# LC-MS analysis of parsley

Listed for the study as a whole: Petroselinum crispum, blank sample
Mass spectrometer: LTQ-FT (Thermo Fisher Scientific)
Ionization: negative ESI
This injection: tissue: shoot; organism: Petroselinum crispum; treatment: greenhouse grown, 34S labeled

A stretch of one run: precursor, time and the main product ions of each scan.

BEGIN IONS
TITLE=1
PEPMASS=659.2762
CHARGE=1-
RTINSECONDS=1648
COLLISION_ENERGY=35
263.233 2
295.168 100
539.165 4
571.416 6
573.368 2
641.011 4
END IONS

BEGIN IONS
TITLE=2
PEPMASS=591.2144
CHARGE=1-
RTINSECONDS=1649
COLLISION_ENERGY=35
295.050 100
544.928 6
573.242 2
END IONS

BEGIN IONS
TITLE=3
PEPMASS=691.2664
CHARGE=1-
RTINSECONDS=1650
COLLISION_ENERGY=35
295.158 100
326.963 5
329.235 2
353.220 4
413.479 4
423.165 2
424.149 4
431.233 4
465.364 3
471.490 3
481.236 6
488.912 3
493.366 3
509.116 6
559.361 5
592.940 2
645.112 4
647.166 10
673.121 7
END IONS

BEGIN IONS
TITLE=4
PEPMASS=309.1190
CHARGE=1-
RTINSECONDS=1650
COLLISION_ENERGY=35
100.928 22
107.105 5
111.034 7
113.009 31
119.080 26
124.932 4
129.010 30
130.917 7
143.006 30
144.954 19
146.145 44
147.148 68
149.100 5
159.031 4
161.021 28
162.960 2
179.014 43
181.107 5
201.079 4
211.150 3
217.134 100
224.956 24
235.168 10
237.268 21
243.147 24
245.246 46
249.129 15
254.144 3
255.121 5
263.065 61
265.153 12
273.055 11
278.936 5
291.205 32
END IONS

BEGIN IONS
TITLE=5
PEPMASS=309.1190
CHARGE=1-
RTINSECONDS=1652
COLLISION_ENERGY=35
89.060 5
101.045 33
113.014 44
114.886 9
118.909 47
124.900 6
127.112 2
129.007 23
130.835 7
143.002 24
145.046 13
146.087 37
147.013 79
149.123 5
160.988 39
162.921 5
173.187 3
179.033 48
180.166 2
189.160 4
217.086 100
224.969 41
235.131 5
237.181 31
243.232 31
245.182 39
249.159 25
254.980 5
263.123 84
265.138 14
273.221 26
274.967 2
291.166 45
291.970 2
END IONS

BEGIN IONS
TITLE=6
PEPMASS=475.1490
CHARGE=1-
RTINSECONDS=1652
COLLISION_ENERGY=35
151.185 2
162.862 5
180.957 3
190.982 7
205.030 2
217.052 4
223.019 4
241.033 2
249.095 10
256.085 2
264.031 2
267.059 5
276.956 3
280.992 4
295.162 19
296.763 3
308.194 5
337.039 5
338.186 8
347.268 3
383.117 4
392.918 5
395.435 5
411.254 30
413.319 2
415.207 2
429.096 100
431.166 11
439.297 16
444.868 3
447.081 9
456.669 5
457.417 8
END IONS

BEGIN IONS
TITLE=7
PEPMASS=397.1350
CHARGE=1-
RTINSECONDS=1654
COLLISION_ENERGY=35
112.991 15
124.959 3
130.895 3
149.029 11
150.056 6
157.018 14
158.874 3
161.091 13
175.046 36
191.141 2
217.209 4
221.111 50
233.197 6
234.204 5
235.017 8
251.147 2
261.157 6
263.203 6
264.040 8
265.185 3
279.240 9
293.004 10
294.130 8
295.149 4
297.235 4
304.082 2
307.247 4
335.313 16
337.215 47
350.046 5
351.154 17
353.115 11
361.200 4
378.104 8
379.290 100
END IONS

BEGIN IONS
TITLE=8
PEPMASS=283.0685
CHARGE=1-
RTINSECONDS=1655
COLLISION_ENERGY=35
151.073 100
267.997 3
END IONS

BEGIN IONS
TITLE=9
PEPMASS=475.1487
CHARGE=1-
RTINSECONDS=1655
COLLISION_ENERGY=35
161.115 3
165.910 5
170.920 3
179.039 2
191.223 3
215.031 4
223.076 4
233.177 15
249.249 6
251.313 4
255.132 2
279.297 4
295.151 35
299.266 2
313.257 9
321.213 2
333.906 3
341.140 7
343.358 4
346.328 2
355.356 3
383.298 2
386.965 6
395.070 3
407.286 4
411.156 18
429.063 100
430.941 5
439.023 2
443.311 3
445.197 6
447.118 9
457.343 19
END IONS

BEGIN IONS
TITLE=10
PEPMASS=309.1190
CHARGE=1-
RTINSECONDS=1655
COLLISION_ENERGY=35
115.023 3
119.024 3
145.104 4
146.034 75
147.155 6
160.875 4
217.188 78
239.226 5
243.179 29
245.184 38
251.153 5
265.223 100
267.204 9
275.154 6
283.126 3
293.093 10
END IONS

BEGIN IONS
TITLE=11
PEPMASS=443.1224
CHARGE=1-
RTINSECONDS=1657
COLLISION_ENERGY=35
157.091 3
175.023 3
251.170 8
383.198 2
396.199 10
397.261 3
407.173 4
425.158 100
END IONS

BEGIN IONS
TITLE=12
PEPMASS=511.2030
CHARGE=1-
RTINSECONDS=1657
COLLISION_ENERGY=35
147.180 4
154.851 2
157.028 14
161.088 7
175.014 10
191.006 5
254.037 2
259.074 3
275.257 3
294.933 2
301.364 3
303.168 2
305.885 3
312.847 3
335.293 92
349.209 4
373.196 4
391.163 6
393.204 13
394.814 5
397.341 2
405.313 4
411.247 3
413.294 8
419.313 10
421.130 9
425.155 6
431.240 14
447.694 9
448.505 3
451.282 43
465.138 37
467.356 2
475.313 19
481.194 6
493.209 100
END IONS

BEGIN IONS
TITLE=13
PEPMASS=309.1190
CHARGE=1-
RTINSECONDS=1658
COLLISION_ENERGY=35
145.136 4
146.040 50
147.006 3
217.177 59
218.055 2
219.110 2
237.125 4
238.044 2
239.168 5
243.253 17
245.224 21
265.176 100
267.053 7
275.064 9
293.108 10
END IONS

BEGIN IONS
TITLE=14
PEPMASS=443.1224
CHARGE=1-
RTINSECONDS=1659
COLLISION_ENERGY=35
157.005 3
175.017 3
249.177 2
251.100 9
363.123 2
383.197 2
407.152 3
425.181 100
END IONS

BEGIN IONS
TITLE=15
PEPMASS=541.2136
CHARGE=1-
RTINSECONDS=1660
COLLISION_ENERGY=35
495.299 100
523.323 3
END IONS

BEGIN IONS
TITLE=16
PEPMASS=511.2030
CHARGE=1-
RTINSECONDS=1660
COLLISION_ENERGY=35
149.140 3
156.927 21
159.085 3
160.940 11
175.049 22
187.193 6
217.182 9
219.062 3
224.059 6
227.062 8
257.203 2
267.241 3
275.028 9
290.050 4
292.932 8
300.346 2
306.058 4
335.301 77
337.287 3
345.650 3
349.096 5
364.248 6
367.282 4
379.105 6
395.718 9
418.845 5
431.283 13
435.398 6
451.219 59
463.355 3
465.244 98
467.327 5
467.984 3
475.343 29
479.159 6
493.227 100
END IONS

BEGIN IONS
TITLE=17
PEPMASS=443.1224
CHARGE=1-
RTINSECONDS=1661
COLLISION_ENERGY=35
156.936 2
251.271 5
252.212 3
357.191 5
384.277 2
408.240 2
426.111 100
END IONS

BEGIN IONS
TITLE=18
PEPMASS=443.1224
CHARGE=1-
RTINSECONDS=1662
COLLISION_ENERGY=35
156.929 3
175.060 3
251.179 9
407.180 3
425.186 100
END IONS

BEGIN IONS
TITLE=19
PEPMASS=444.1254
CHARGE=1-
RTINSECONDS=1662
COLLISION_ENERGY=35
156.977 3
175.079 3
251.133 6
252.170 7
357.232 5
364.215 3
384.192 3
408.284 3
425.292 22
426.159 100
END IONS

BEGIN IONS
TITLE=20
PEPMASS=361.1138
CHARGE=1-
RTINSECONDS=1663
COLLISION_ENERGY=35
260.943 5
273.230 3
277.035 3
287.011 2
297.026 39
300.939 5
314.978 100
317.022 4
343.143 10
END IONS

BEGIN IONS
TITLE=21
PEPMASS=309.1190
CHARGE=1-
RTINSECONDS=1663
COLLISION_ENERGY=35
145.946 28
187.968 2
190.932 2
217.139 46
238.934 5
243.214 17
245.197 17
251.063 3
265.186 100
266.981 3
283.256 4
END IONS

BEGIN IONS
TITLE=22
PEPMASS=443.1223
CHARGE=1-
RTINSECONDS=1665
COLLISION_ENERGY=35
251.145 4
252.129 4
357.120 6
384.300 2
408.184 3
426.177 100
END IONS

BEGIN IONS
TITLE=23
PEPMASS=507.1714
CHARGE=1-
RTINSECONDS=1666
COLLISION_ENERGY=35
191.146 3
195.087 2
232.997 10
293.147 83
459.057 100
471.201 16
489.094 76
END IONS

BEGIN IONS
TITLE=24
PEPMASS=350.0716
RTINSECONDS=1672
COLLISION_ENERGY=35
126.076 3
142.108 5
169.865 9
172.053 5
184.165 13
188.138 100
230.085 13
END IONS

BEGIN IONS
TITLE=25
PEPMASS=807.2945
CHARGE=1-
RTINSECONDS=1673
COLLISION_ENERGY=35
265.173 5
323.256 6
359.196 7
425.265 15
453.483 19
461.323 13
463.792 17
476.926 9
483.247 11
522.167 11
546.902 13
599.223 54
617.576 10
625.418 7
626.820 10
633.136 23
645.072 15
663.558 10
687.071 71
701.132 5
739.502 6
747.414 13
748.500 13
753.291 18
765.358 100
771.279 15
777.313 30
789.138 11
END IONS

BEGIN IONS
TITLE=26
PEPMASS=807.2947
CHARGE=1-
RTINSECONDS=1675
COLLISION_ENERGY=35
257.238 5
348.248 5
363.206 6
377.130 6
425.261 8
431.081 15
464.281 5
465.220 6
473.192 10
542.174 30
565.396 10
625.231 10
645.324 13
651.422 11
669.535 30
671.992 8
687.303 100
707.341 16
711.167 14
729.699 24
741.304 7
747.291 18
765.065 43
765.700 6
771.402 53
789.253 24
END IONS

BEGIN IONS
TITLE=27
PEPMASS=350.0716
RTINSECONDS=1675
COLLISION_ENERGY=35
112.952 2
126.041 4
142.077 5
169.940 10
172.166 5
178.968 2
184.103 13
188.057 100
230.186 15
241.996 3
END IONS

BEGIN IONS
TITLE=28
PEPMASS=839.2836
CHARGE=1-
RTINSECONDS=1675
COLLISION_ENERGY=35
345.218 75
366.449 24
372.142 29
443.271 63
456.303 58
463.497 28
499.956 45
583.206 35
599.483 26
627.573 50
645.414 20
693.266 57
761.216 23
795.132 24
814.555 100
821.400 82
END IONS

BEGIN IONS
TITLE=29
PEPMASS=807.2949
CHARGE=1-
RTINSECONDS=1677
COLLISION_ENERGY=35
236.152 5
298.998 6
331.204 6
363.309 10
365.044 6
407.402 5
468.057 18
471.217 13
495.957 5
497.152 19
521.956 15
538.155 11
543.398 5
551.533 15
558.389 8
603.411 6
607.533 6
623.160 9
643.171 10
645.444 13
651.187 50
673.107 13
687.216 48
706.871 7
747.388 45
753.421 8
763.286 22
763.944 7
765.323 100
788.912 24
789.622 14
END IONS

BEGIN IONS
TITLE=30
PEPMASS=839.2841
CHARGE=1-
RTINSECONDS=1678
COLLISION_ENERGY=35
335.096 18
482.000 22
497.703 100
558.890 27
561.972 10
563.279 24
599.088 13
645.268 20
669.604 34
674.001 46
719.080 17
795.526 19
821.198 36
END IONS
